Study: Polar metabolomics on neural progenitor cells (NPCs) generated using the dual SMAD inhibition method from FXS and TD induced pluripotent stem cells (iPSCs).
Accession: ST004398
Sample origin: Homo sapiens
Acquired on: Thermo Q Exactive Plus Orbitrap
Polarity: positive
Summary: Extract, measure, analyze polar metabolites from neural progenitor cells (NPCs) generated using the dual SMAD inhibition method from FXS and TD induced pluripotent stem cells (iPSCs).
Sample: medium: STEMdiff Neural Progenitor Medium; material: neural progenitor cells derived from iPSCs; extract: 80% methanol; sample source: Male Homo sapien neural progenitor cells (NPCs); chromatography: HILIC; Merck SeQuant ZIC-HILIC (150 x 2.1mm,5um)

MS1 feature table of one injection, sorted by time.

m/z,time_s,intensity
78.956,387,5.5e4
186.113,387,5.3e4
372.199,389,1.6e5
96.081,389,1.3e5
278.123,389,8.8e4
150.066,389,7.4e4
428.275,389,7.3e4
269.211,389,6.1e4
383.217,389,5.8e4
228.196,389,5.8e4
162.076,390,2.5e5
143.082,390,1.3e5
227.114,390,1.0e5
234.134,390,8.4e4
210.196,390,7.0e4
180.138,390,6.9e4
169.097,390,6.3e4
319.114,391,6.3e5
144.066,391,2.2e5
341.095,391,1.3e5
144.102,391,1.2e5
88.048,391,9.9e4
101.060,391,9.0e4
194.103,391,7.5e4
203.103,391,7.4e4
205.086,391,7.0e4
183.160,391,6.8e4
158.165,391,6.2e4
400.115,393,1.1e5
142.086,393,1.1e5
79.042,393,5.2e4
356.164,394,9.9e4
297.080,396,3.5e5
378.133,396,2.8e5
347.107,396,2.2e5
279.101,396,1.2e5
327.158,397,5.4e5
434.176,397,3.7e5
337.179,397,2.5e5
147.113,397,2.4e5
310.107,397,2.0e5
80.050,397,1.9e5
84.056,397,1.4e5
412.130,397,1.3e5
98.060,399,4.3e5
390.148,399,3.2e5
116.375,399,2.9e5
71.063,399,1.9e5
115.767,399,1.9e5
384.144,399,1.8e5
163.112,400,4.3e5
163.133,400,2.7e5
294.129,400,2.2e5
231.134,400,1.8e5
220.093,401,2.5e5
192.138,401,2.5e5
458.169,401,1.4e5
211.105,403,3.0e5
172.112,403,2.3e5
457.190,403,9.5e4
133.079,404,2.9e5
116.097,404,2.9e5
188.176,404,2.7e5
84.081,404,2.4e5
116.090,404,2.3e5
116.049,404,2.2e5
126.092,404,1.5e5
241.154,406,5.3e5
146.165,406,4.0e5
206.102,406,2.2e5
363.090,406,1.4e5
235.080,406,1.3e5
344.134,406,1.2e5
212.164,406,9.9e4
95.050,407,3.0e5
193.122,407,2.2e5
121.065,407,2.1e5
242.019,407,1.3e5
108.056,407,1.2e5
91.055,408,5.7e5
170.092,408,1.6e5
417.270,408,1.2e5
94.045,408,9.1e4
144.102,408,8.5e4
118.065,410,2.2e5
219.134,410,1.2e5
286.103,410,1.1e5
186.160,410,5.3e4
90.092,411,5.4e5
288.203,411,1.9e5
109.101,411,1.0e5
391.284,411,1.0e5
261.120,411,8.1e4
151.087,411,8.0e4
137.060,411,7.7e4
83.086,411,7.2e4
159.100,411,7.2e4
322.187,411,6.5e4
88.022,413,5.1e5
248.027,413,1.4e5
89.060,413,6.0e4
269.211,413,6.0e4
255.101,414,2.1e5
153.139,414,1.5e5
219.059,414,1.0e5
200.027,414,8.6e4
102.067,414,7.8e4
230.113,414,6.6e4
182.092,414,6.3e4
230.175,414,5.3e4
300.158,414,4.6e4
134.081,416,1.1e5
382.876,416,7.0e4
261.144,416,6.0e4
147.076,416,5.9e4
220.925,416,5.6e4
229.154,417,5.5e5
90.092,417,5.3e5
141.051,417,1.7e5
97.992,417,1.7e5
105.074,417,7.8e4
135.067,417,6.6e4
260.197,417,6.4e4
150.058,417,6.0e4
218.113,418,1.5e5
343.234,418,1.3e5
143.118,418,8.5e4
164.930,418,8.4e4
166.046,418,8.2e4
105.045,418,7.8e4
167.081,418,6.1e4
78.956,418,5.3e4
225.196,418,4.7e4
350.101,420,5.0e5
118.123,420,4.8e5
407.269,420,3.1e5
233.063,420,2.9e5
149.027,420,2.5e5
372.083,420,1.5e5
159.157,420,8.9e4
157.170,420,8.8e4
164.093,420,7.5e4
143.040,420,7.1e4
206.067,420,6.9e4
322.910,420,5.9e4
162.105,421,4.3e5
146.136,421,2.6e5
162.103,421,2.3e5
162.132,421,1.5e5
366.133,421,1.2e5
156.138,421,1.1e5
400.887,421,1.0e5
360.179,421,1.0e5
72.045,421,9.1e4
760.585,421,8.4e4
148.087,421,8.3e4
103.039,421,8.1e4
162.178,421,7.8e4
186.944,421,7.3e4
131.121,421,7.0e4
103.087,421,6.2e4
173.165,421,6.0e4
252.144,421,5.9e4
187.108,421,5.4e4
185.154,421,5.2e4
112.087,423,5.4e5
240.180,423,3.9e5
144.928,423,2.1e5
136.087,423,2.0e5
215.154,423,1.9e5
163.098,423,1.4e5
129.139,423,1.4e5
279.093,423,1.4e5
123.067,423,1.3e5
134.071,423,1.1e5
137.071,423,1.0e5
188.093,423,8.2e4
96.056,423,7.9e4
133.097,423,7.8e4
193.108,423,7.4e4
396.916,423,7.2e4
168.123,423,4.5e4
139.018,424,2.9e5
126.066,424,2.4e5
124.041,424,1.8e5
192.087,424,1.6e5
145.262,424,1.5e5
75.056,424,1.5e5
82.014,424,1.2e5
141.066,424,1.1e5
142.123,424,8.6e4
123.092,424,8.1e4
161.114,424,7.8e4
344.134,424,7.5e4
169.097,424,6.8e4
118.069,424,6.7e4
168.138,424,5.9e4
211.097,424,5.5e4
124.044,424,4.8e4
160.133,426,2.2e5
371.113,426,1.3e5
408.272,426,9.7e4
560.470,426,9.1e4
284.135,426,7.7e4
544.457,426,7.1e4
191.093,426,7.0e4
176.092,426,6.3e4
284.295,426,6.2e4
203.052,427,6.5e5
146.125,427,4.7e5
244.129,427,4.4e5
146.134,427,2.4e5
146.107,427,2.1e5
146.174,427,1.7e5
146.132,427,1.5e5
145.263,427,1.5e5
244.079,427,1.3e5
248.124,427,8.6e4
286.237,427,8.4e4
149.071,427,7.8e4
162.100,427,7.6e4
177.001,427,7.6e4
406.985,427,6.7e4
194.126,427,6.4e4
162.045,427,6.3e4
150.027,427,6.2e4
407.110,427,6.1e4
156.102,427,5.8e4
177.087,427,5.6e4
203.223,428,1.4e5
97.040,428,1.3e5
145.134,428,1.3e5
220.071,428,1.2e5
99.067,428,8.2e4
120.972,428,6.8e4
176.143,428,5.7e4
708.511,428,5.6e4
155.107,428,5.3e4
105.045,428,4.9e4
211.133,428,3.9e4
181.008,430,2.5e5
362.101,430,2.4e5
314.084,430,2.2e5
165.051,430,2.1e5
243.109,430,1.9e5
125.038,430,1.7e5
274.092,430,1.7e5
220.133,430,1.6e5
384.083,430,1.6e5
183.160,430,9.7e4
165.068,430,9.2e4
139.050,430,7.3e4
307.026,430,7.2e4
365.105,430,7.0e4
214.253,430,7.0e4
175.119,430,6.9e4
407.159,430,6.8e4
200.201,430,6.6e4
139.098,430,6.4e4
122.096,430,6.1e4
244.098,430,5.1e4
108.045,430,5.0e4
192.978,430,4.6e4
213.123,431,3.5e5
274.187,431,1.5e5
144.138,431,1.5e5
178.107,431,1.3e5
166.064,431,1.1e5
448.290,431,8.5e4
105.070,431,8.0e4
166.046,431,7.9e4
159.149,431,7.7e4
236.072,431,6.4e4
220.925,431,5.7e4
391.961,431,5.2e4
161.092,431,4.5e4
188.035,433,2.7e5
163.075,433,1.3e5
226.180,433,5.8e4
101.017,434,2.5e5
339.264,434,2.3e5
416.373,434,1.0e5
155.154,434,1.0e5
211.096,434,4.5e4
204.098,435,1.9e5
146.102,435,1.7e5
474.292,435,1.2e5
532.439,435,8.1e4
175.108,435,7.2e4
170.129,435,4.9e4
402.094,437,2.3e5
202.071,437,1.4e5
340.099,437,1.2e5
155.081,437,6.4e4
199.082,437,5.3e4
436.342,437,4.9e4
155.093,437,4.2e4
291.021,438,3.4e5
284.197,438,2.4e5
279.118,438,1.4e5
227.102,438,1.0e5
224.112,438,9.1e4
149.074,438,4.8e4
380.112,440,4.8e5
425.170,440,2.1e5
98.985,440,2.1e5
173.021,440,1.5e5
292.115,440,1.3e5
143.045,440,1.0e5
348.980,440,6.7e4
285.013,440,6.6e4
152.057,440,4.3e4
134.081,440,4.1e4
277.089,441,4.5e5
259.092,441,2.8e5
124.059,441,2.6e5
406.132,441,1.8e5
235.092,441,1.5e5
325.035,441,1.3e5
237.164,441,1.2e5
352.117,441,9.3e4
293.063,441,8.8e4
278.211,441,6.0e4
141.006,441,5.9e4
375.224,441,4.9e4
201.123,441,4.3e4
300.165,443,5.3e5
203.103,443,2.6e5
284.163,443,1.9e5
429.208,443,1.7e5
127.050,443,7.4e4
154.086,443,7.3e4
267.173,443,7.2e4
116.062,443,6.0e4
143.118,443,5.9e4
152.107,443,4.9e4
244.118,443,4.9e4
309.042,444,3.2e5
240.109,444,2.6e5
204.087,444,2.5e5
168.077,444,2.4e5
255.107,444,1.6e5
182.033,444,1.4e5
295.041,444,1.3e5
241.032,444,1.0e5
308.045,444,6.2e4
126.895,444,5.3e4
159.100,444,5.1e4
387.019,444,4.2e4
332.118,446,4.5e5
289.049,446,3.5e5
384.150,446,2.1e5
117.066,446,1.6e5
272.134,446,1.5e5
222.097,446,1.5e5
138.055,446,1.3e5
212.084,446,1.3e5
331.121,446,1.2e5
410.095,446,1.1e5
245.113,446,1.1e5
330.129,446,1.1e5
186.076,446,9.9e4
254.069,446,7.7e4
374.155,446,6.8e4
112.095,446,6.1e4
220.064,446,5.5e4
163.060,446,5.4e4
150.058,446,4.4e4
262.128,447,6.2e5
303.090,447,2.9e5
286.063,447,2.3e5
82.945,447,2.0e5
251.039,447,1.9e5
382.063,447,1.7e5
408.060,447,1.3e5
147.076,447,1.2e5
198.965,447,9.4e4
251.070,447,8.7e4
164.930,447,8.1e4
226.109,447,7.8e4
366.140,447,7.5e4
233.028,447,7.2e4
330.083,447,6.3e4
94.066,447,6.0e4
228.196,447,5.7e4
182.048,448,3.3e5
447.172,448,3.1e5
236.150,448,2.4e5
231.098,448,2.3e5
391.960,448,1.4e5
264.108,448,1.2e5
152.983,448,7.4e4
234.108,448,6.9e4
269.049,448,6.4e4
209.083,448,6.2e4
322.106,450,5.1e5
80.948,450,4.7e5
129.055,450,3.7e5
178.123,450,3.1e5
165.076,450,2.4e5
